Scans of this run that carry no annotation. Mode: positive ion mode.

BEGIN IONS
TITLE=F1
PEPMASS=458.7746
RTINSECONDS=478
456.2735 100
456.7765 52
311.2949 39
457.2743 32
249.0423 16
205.0159 13
147.0383 8
293.0678 7
182.0594 7
312.2989 6
381.1206 6
178.9996 6
204.0717 6
267.2678 6
337.0949 6
425.1471 5
160.0459 5
458.7743 5
END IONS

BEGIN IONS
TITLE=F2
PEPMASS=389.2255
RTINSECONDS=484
389.2296 100
227.2000 53
311.2964 42
249.0415 35
171.1376 31
205.0165 28
267.2708 21
179.0012 21
293.0674 19
337.0951 17
381.1213 16
147.0386 14
182.0636 12
160.0467 12
85.1010 11
363.1106 11
127.1114 10
160.9913 10
END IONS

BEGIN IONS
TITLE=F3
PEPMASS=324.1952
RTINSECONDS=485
324.1945 100
311.2949 54
191.0643 29
293.0669 21
249.0425 21
205.0168 17
179.0016 13
312.2982 7
169.0506 7
109.1014 5
81.0720 5
147.0396 5
294.0736 4
223.0277 4
250.0463 4
85.0996 4
148.0389 3
204.0064 3
END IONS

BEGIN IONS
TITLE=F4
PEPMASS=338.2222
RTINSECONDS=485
338.2233 100
251.0818 16
311.2952 16
163.0313 7
148.0572 7
265.2471 7
255.0470 6
207.0539 6
131.9752 6
157.1114 6
178.9928 5
205.0911 5
232.8151 5
277.0941 5
81.0682 5
242.2070 5
279.0998 5
201.0156 4
END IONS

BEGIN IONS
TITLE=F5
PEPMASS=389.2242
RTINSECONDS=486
389.2270 100
171.1377 39
227.2020 36
249.0437 20
293.0684 18
205.0145 17
381.1205 14
337.0967 11
172.1435 9
319.0814 7
273.1444 7
245.1168 6
173.9950 6
228.2005 5
109.1018 5
179.0007 5
367.2103 5
323.1906 4
END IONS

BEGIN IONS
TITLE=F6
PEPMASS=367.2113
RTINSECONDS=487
367.2120 100
171.1390 67
227.2021 40
205.0154 26
249.0396 20
127.1129 14
293.0664 12
199.1696 12
223.1005 10
276.1300 8
319.0819 8
228.2054 8
337.0938 7
207.0172 7
172.1396 7
209.0164 5
252.1241 5
160.0447 5
END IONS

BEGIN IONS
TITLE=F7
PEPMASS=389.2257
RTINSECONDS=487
389.2310 100
227.1985 55
249.0435 53
171.1408 43
205.0131 30
381.1247 24
293.0629 22
319.0812 17
337.1034 17
134.9782 16
228.1996 14
273.1392 13
261.7151 12
311.2871 11
387.1986 11
118.9821 10
181.1607 10
202.9989 10
END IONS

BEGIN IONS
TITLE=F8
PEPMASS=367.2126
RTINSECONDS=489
367.2137 100
171.1391 52
227.2034 51
249.0423 32
337.0970 16
293.0692 15
223.0972 14
223.0285 10
251.1307 9
178.9979 8
95.0864 8
205.0144 7
127.1115 7
319.0898 7
225.1004 7
231.0329 6
222.0210 6
246.1247 6
END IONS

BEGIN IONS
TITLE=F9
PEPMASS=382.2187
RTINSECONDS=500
382.2188 100
311.2948 85
160.0464 67
293.0757 65
315.1864 58
204.0647 53
236.1110 51
338.1043 50
288.8760 49
102.0639 47
148.9762 47
375.2229 47
272.1627 44
113.0188 43
231.0804 42
87.0453 40
147.0249 39
199.0035 39
END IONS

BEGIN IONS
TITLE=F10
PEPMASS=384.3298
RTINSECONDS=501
384.3266 100
382.2215 5
341.2465 5
311.2968 5
91.0581 4
382.3330 4
143.0674 4
235.0181 4
147.0375 4
181.1607 3
271.1157 3
282.9604 3
195.0086 3
303.3127 3
359.4087 3
382.4129 3
259.0312 3
296.3290 3
END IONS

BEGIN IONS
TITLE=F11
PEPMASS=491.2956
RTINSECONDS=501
491.2973 100
199.1688 16
255.2356 11
227.1971 10
275.0611 9
293.0744 9
249.0422 8
337.0919 8
433.3315 8
172.1435 7
179.0001 6
228.2043 5
319.0791 5
176.9874 5
489.3661 5
251.0495 5
363.1162 4
205.0026 4
END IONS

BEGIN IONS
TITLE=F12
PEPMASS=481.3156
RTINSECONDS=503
465.2311 100
479.2126 88
479.2483 74
166.0679 40
305.1196 39
225.1088 35
355.9811 34
135.1191 30
269.2197 29
409.2922 29
247.0153 29
256.2620 29
419.1849 29
464.2342 29
443.1240 28
339.1140 27
117.0939 26
189.1103 26
END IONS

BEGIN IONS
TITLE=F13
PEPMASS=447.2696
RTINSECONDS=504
447.2703 100
199.1704 37
227.2015 28
445.2395 21
228.2043 14
249.0452 12
205.0171 11
319.0814 10
155.1438 8
295.1616 7
207.0314 7
365.1167 6
179.0042 6
359.2087 6
381.1283 6
337.0898 6
81.0685 6
187.0428 6
END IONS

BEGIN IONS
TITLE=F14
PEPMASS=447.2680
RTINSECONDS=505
447.2722 100
199.1685 27
227.2017 23
95.0875 12
445.2380 11
205.0125 11
319.0856 10
293.0677 9
425.1444 9
255.2250 9
178.9977 7
249.0433 7
171.1401 6
317.1717 5
320.0886 5
204.0033 5
81.0705 4
319.0498 4
END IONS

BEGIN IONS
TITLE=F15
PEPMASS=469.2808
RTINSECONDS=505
469.2813 100
171.1393 22
466.2331 18
255.2290 16
249.0418 13
89.0625 12
275.0522 12
293.0654 11
207.0165 10
365.3179 10
227.1953 10
337.0961 10
425.1583 10
256.2328 9
346.3772 9
411.3313 9
133.0807 8
230.1095 8
END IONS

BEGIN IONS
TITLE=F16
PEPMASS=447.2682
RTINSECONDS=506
447.2695 100
199.1694 25
227.2005 20
445.2391 8
293.0699 7
281.1390 6
228.2032 6
179.0006 6
205.0137 5
275.0562 5
171.1379 5
337.0946 5
319.0829 5
273.1420 5
249.0413 4
338.0979 3
287.1752 3
255.2304 3
END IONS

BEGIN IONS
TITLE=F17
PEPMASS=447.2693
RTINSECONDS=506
447.2697 100
227.2002 13
249.0410 11
445.2462 10
199.1694 8
171.1357 5
200.1737 5
161.0476 4
381.1228 4
319.0868 3
228.2083 3
205.0129 3
383.1233 3
338.0982 3
293.0711 3
275.0559 2
360.2243 2
445.3133 2
END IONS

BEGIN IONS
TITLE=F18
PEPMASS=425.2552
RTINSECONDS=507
425.2564 100
227.1998 29
199.1683 26
205.0179 13
249.0420 11
228.2065 9
337.0829 9
359.2149 9
178.9985 8
293.0701 8
275.0535 7
200.1741 6
355.2250 5
115.0790 5
160.0491 5
187.0987 5
228.1829 5
381.2313 5
END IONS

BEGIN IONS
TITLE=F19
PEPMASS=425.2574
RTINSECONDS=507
425.2553 100
227.2024 37
199.1700 27
205.0181 11
293.0670 10
249.0419 8
238.1174 8
178.9992 7
200.1764 7
171.1359 6
147.0367 5
363.1096 5
255.2317 5
337.0989 4
303.1550 4
275.0633 4
423.2171 4
237.1194 3
END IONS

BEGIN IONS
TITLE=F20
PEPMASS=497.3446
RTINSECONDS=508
497.3487 100
495.3672 30
339.3279 12
495.2521 11
494.2995 10
124.1210 9
81.0340 8
287.0019 7
461.0633 7
434.3357 7
311.2943 7
340.3377 7
459.1001 7
494.4033 7
230.2406 6
495.5107 6
475.3893 6
149.1368 6
END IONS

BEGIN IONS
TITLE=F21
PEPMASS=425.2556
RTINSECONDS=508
425.2568 100
199.1702 45
227.2004 28
171.1388 17
255.2304 9
249.0422 9
275.0545 8
423.1869 8
293.0672 7
337.0918 6
205.0125 6
223.0994 5
295.0707 5
200.1788 4
273.1520 4
222.0203 4
319.0834 4
183.1745 4
END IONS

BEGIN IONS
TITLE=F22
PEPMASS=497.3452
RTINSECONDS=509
497.3459 100
98.9828 17
495.3933 14
97.1007 13
495.2523 9
133.0853 8
495.3320 8
311.3059 8
339.3157 7
494.3117 7
494.3503 6
95.0835 5
259.2065 5
479.2455 5
180.9633 5
426.8704 5
190.8717 5
317.2109 5
END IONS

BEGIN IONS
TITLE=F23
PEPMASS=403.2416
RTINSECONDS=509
403.2442 100
199.1682 51
227.2009 45
179.0036 20
381.1173 17
249.0471 15
183.0703 13
337.0920 13
337.1848 10
345.1965 10
319.0833 10
291.0551 9
293.0667 9
176.9815 9
199.2045 8
251.0485 8
401.2953 8
147.0380 8
END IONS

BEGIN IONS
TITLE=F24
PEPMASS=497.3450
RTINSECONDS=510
497.3436 100
495.3805 22
495.2801 16
494.3602 12
98.9817 11
206.9642 10
429.0362 10
87.0449 9
494.4507 9
477.3760 9
357.3549 9
380.2200 8
213.0343 8
363.2081 8
93.0695 8
267.1196 8
486.2332 8
494.2656 8
END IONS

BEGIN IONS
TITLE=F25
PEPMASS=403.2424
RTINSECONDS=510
403.2422 100
205.0139 25
199.1669 22
227.2049 20
337.0953 13
381.1170 11
259.1328 9
249.0452 8
95.0845 8
293.0718 7
359.7258 7
359.0241 6
254.7262 6
275.0543 6
200.1723 5
206.9911 5
247.0490 5
382.2264 5
END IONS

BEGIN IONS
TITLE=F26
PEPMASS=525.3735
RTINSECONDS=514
525.3776 100
523.2827 9
522.5956 8
509.2496 8
523.5969 8
522.3792 7
312.3005 4
523.3896 4
89.0606 4
465.4012 4
510.2611 4
97.0658 4
133.1109 4
288.1451 4
283.2764 4
381.2172 3
123.1194 3
380.2300 3
END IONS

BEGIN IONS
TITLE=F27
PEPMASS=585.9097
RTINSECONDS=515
227.2017 100
585.9097 16
228.2044 14
199.1698 6
558.0118 5
583.4228 5
95.0854 5
311.2958 4
87.0452 3
177.1047 3
200.1320 3
183.1785 3
582.3745 3
117.0541 3
199.1302 3
END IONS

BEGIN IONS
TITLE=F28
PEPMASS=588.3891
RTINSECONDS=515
588.3865 100
227.2008 83
586.4144 13
585.9066 12
228.2030 11
586.0410 5
585.4206 5
199.1692 4
255.2303 4
133.0851 4
89.0621 3
END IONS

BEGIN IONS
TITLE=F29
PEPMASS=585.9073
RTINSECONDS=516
227.2005 100
585.9106 18
228.2038 13
558.0198 5
199.1713 4
89.0605 4
255.2312 3
177.1142 3
END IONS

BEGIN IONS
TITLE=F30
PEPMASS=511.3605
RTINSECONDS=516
511.3623 100
509.2610 32
283.2633 10
227.2002 8
256.2616 7
508.2689 5
493.2487 4
421.2099 4
438.1469 4
489.0135 4
491.3035 4
207.7837 4
228.2476 4
396.0142 4
282.0514 3
115.0767 3
121.0638 3
509.3903 3
END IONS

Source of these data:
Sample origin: Homo sapiens
Acquired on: maXis
Preparation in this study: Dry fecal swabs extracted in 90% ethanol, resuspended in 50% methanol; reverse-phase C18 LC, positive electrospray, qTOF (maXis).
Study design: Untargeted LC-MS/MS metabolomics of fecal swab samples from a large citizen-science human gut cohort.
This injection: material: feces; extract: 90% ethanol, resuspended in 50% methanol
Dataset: AmericanGut3K dataset
